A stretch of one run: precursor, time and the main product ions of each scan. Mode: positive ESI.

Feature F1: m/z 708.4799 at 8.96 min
(365.1334,1000)
(663.4548,291)
(439.2041,279)
(366.1376,194)
(664.4539,188)
(495.2625,172)
(383.1393,162)
(440.2045,71)
(367.1331,68)
(455.3230,64)
(327.0740,62)
(665.4556,60)
(384.1397,58)
(496.2643,51)
(328.0826,49)
(573.4531,49)
(307.1111,42)
(551.3304,40)
(264.1169,35)
(315.2827,32)
(552.3970,32)
(690.8876,32)
(297.2683,31)
(552.3152,31)
(134.1089,30)
(252.0573,30)
(261.1045,30)
(687.4817,30)
(175.0171,28)
(184.8841,28)
(252.8755,28)
(272.2563,28)
(364.2666,28)
(364.4184,28)
(607.4114,28)
(241.1371,27)

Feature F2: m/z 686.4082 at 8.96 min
(233.0721,1000)
(666.4621,914)
(665.4587,723)
(133.1001,617)
(684.6569,595)
(170.0114,574)
(149.1299,532)
(205.0839,511)
(347.1691,511)
(385.1289,511)
(236.2379,489)
(251.0861,489)
(270.2230,489)
(442.2205,489)
(603.4998,489)
(666.8014,489)
(167.0818,468)
(206.1399,468)
(265.1972,468)
(267.1541,468)
(319.7428,468)
(340.8928,468)
(364.1967,468)
(509.3058,468)
(635.5266,468)
(109.1005,447)
(244.1384,447)
(494.3417,447)
(642.9861,447)
(668.8308,447)
(176.1367,425)
(227.1266,425)
(386.1487,425)
(412.3697,425)
(495.2616,425)
(640.4227,425)

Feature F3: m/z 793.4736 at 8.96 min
(337.1019,1000)
(338.1080,323)
(365.1311,143)
(311.2957,110)
(255.2268,107)
(105.0356,76)
(443.2890,73)
(271.2600,70)
(310.2792,70)
(605.3892,70)
(789.5943,70)
(132.1042,67)
(163.1198,67)
(173.0997,67)
(223.0907,67)
(341.2453,67)
(366.1359,67)
(308.2618,64)
(312.3067,64)
(409.3030,64)
(449.3667,64)
(497.3452,64)
(500.3495,64)
(681.4509,64)
(267.2214,61)
(269.2532,61)
(283.2588,61)
(301.2752,61)
(309.2797,61)
(337.9991,61)
(381.1073,61)
(425.3861,61)
(434.3184,61)
(707.5792,61)
(753.1639,61)
(786.5804,61)

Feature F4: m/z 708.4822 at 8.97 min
(365.1333,1000)
(663.4504,280)
(366.1385,266)
(439.2014,216)
(383.1393,182)
(495.2620,160)
(664.4556,153)
(327.0780,114)
(665.4606,64)
(440.2076,62)
(384.1451,61)
(496.2633,59)
(607.3846,41)
(441.2121,34)
(367.1381,32)
(269.2399,26)
(363.1733,26)
(329.0814,25)
(251.0473,24)
(337.1020,23)
(218.0944,21)
(133.1000,20)
(184.2276,20)
(232.1759,20)
(252.0445,20)
(687.9951,20)

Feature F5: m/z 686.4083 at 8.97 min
(233.1736,1000)
(365.1307,1000)
(665.4551,1000)
(609.4102,786)
(216.1404,667)
(235.1603,667)
(233.0770,643)
(117.0902,619)
(178.0919,571)
(231.1954,571)
(683.4448,571)
(342.1675,548)
(151.0760,524)
(152.1139,524)
(441.2049,524)
(635.4409,524)
(665.5283,524)
(683.5283,524)
(684.6377,524)
(105.0661,500)
(211.1336,500)
(267.1540,500)
(295.2678,500)
(308.1499,500)
(327.6907,500)
(384.1598,500)
(480.2972,500)
(493.3428,500)
(206.1369,476)
(234.0859,476)
(300.2819,476)
(309.1383,476)
(355.2801,476)
(431.7199,476)
(437.8720,476)
(533.4135,476)

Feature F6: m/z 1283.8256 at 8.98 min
(621.4317,1000)
(622.4360,354)
(623.4365,115)
(495.2886,31)
(616.4792,25)

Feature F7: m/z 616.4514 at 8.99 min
(599.4500,1000)
(327.2519,864)
(473.3082,694)
(255.1928,551)
(600.4564,542)
(474.3095,442)
(455.3000,428)
(329.1550,382)
(201.1080,362)
(345.2610,286)
(129.0515,236)
(337.1031,226)
(328.2527,196)
(365.1331,179)
(101.0581,159)
(309.2785,156)
(111.0422,153)
(202.1122,146)
(237.1526,133)
(600.5562,120)
(346.2665,116)
(231.2000,113)
(310.2741,113)
(256.1937,110)
(366.1423,110)
(330.1523,106)
(273.2046,103)
(217.1004,100)
(289.2371,93)
(329.2621,93)
(601.4540,93)
(257.1967,86)
(327.2953,86)
(110.8853,83)
(411.3834,83)
(579.5038,83)

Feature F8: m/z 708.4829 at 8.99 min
(365.1344,1000)
(366.1371,260)
(663.4511,230)
(439.2022,212)
(383.1395,201)
(327.0743,133)
(495.2671,132)
(664.4520,120)
(440.1996,115)
(367.1399,76)
(665.4625,54)
(607.3853,50)
(706.5907,50)
(328.0810,41)
(496.2636,41)
(365.2881,32)
(608.3801,32)
(706.4639,32)
(261.1078,29)
(339.1991,28)
(411.3167,27)
(449.9022,27)
(323.2935,26)
(705.6369,26)
(705.5764,25)
(205.1421,24)
(561.4487,24)
(285.1334,23)
(307.1006,23)
(421.2670,23)
(441.2404,23)
(499.3273,23)
(107.9655,22)
(185.1140,22)
(354.1010,22)
(378.2406,22)

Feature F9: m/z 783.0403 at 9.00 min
(365.1338,1000)
(780.5948,577)
(781.0957,377)
(366.1355,228)
(255.2312,86)
(315.1230,60)
(173.1528,58)
(175.1258,44)
(779.6337,38)
(325.1923,37)
(767.2794,36)
(289.2472,35)
(455.3251,35)
(781.4448,35)
(235.1910,31)
(372.2520,31)
(781.2903,31)
(617.5124,30)
(772.0903,30)
(217.1444,29)
(269.7196,29)
(553.3694,29)
(231.1926,28)
(309.2912,28)
(718.4783,28)
(115.1099,27)
(158.1284,27)
(163.0763,27)
(189.1691,27)
(270.2296,27)
(456.3282,27)
(464.4143,27)
(174.1543,26)
(264.1945,26)
(272.2007,26)
(343.1553,26)

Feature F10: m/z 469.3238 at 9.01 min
(175.0145,1000)
(193.0263,320)
(315.1728,229)
(195.1378,217)
(176.0204,198)
(455.3299,174)
(177.1253,166)
(365.1291,111)
(93.0663,95)
(177.0909,95)
(157.0031,91)
(223.1594,91)
(456.3356,91)
(421.3452,87)
(469.3226,87)
(125.1312,83)
(399.2025,83)
(427.3204,83)
(434.3623,83)
(169.1172,79)
(307.2056,79)
(333.1667,79)
(423.4127,79)
(261.1082,75)
(357.1760,75)
(196.1357,71)
(467.3972,51)

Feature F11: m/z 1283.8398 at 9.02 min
(621.4333,1000)
(622.4366,392)
(623.4416,140)
(624.4377,35)
(1279.9482,26)
(621.6209,25)
(417.2091,24)
(618.8432,24)
(299.2534,23)
(770.6656,23)
(619.4495,22)
(1013.3395,22)
(1030.3910,22)
(1281.7618,22)
(327.2523,21)
(618.3882,21)
(365.1376,20)
(565.8051,20)
(619.0905,20)
(839.9094,20)
(1280.4911,20)

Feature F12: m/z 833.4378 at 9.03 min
(365.1344,1000)
(366.1380,134)
(830.6221,131)
(309.2718,128)
(367.1397,100)
(413.2589,97)
(685.4404,97)
(272.2075,88)
(271.2177,81)
(783.0502,81)
(107.9656,78)
(219.1708,78)
(325.1984,78)
(311.3011,75)
(472.3404,75)
(342.9962,72)
(538.8559,72)
(175.0121,69)
(337.1520,69)
(338.1018,69)
(531.3778,69)
(147.0494,66)
(167.1052,66)
(261.1068,66)
(328.8549,66)
(533.7407,66)
(565.2657,66)
(579.3391,66)
(617.5378,66)
(640.9418,66)
(653.6092,66)
(815.8323,66)
(98.1060,62)
(165.0898,62)
(235.1852,62)
(665.4801,62)

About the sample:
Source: Homo sapiens
Acquired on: maXis
Study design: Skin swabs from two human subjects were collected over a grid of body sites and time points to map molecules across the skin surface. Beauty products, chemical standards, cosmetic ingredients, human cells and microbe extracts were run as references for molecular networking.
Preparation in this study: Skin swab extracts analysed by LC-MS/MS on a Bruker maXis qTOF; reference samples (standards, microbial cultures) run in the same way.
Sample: material: skin swab
Study: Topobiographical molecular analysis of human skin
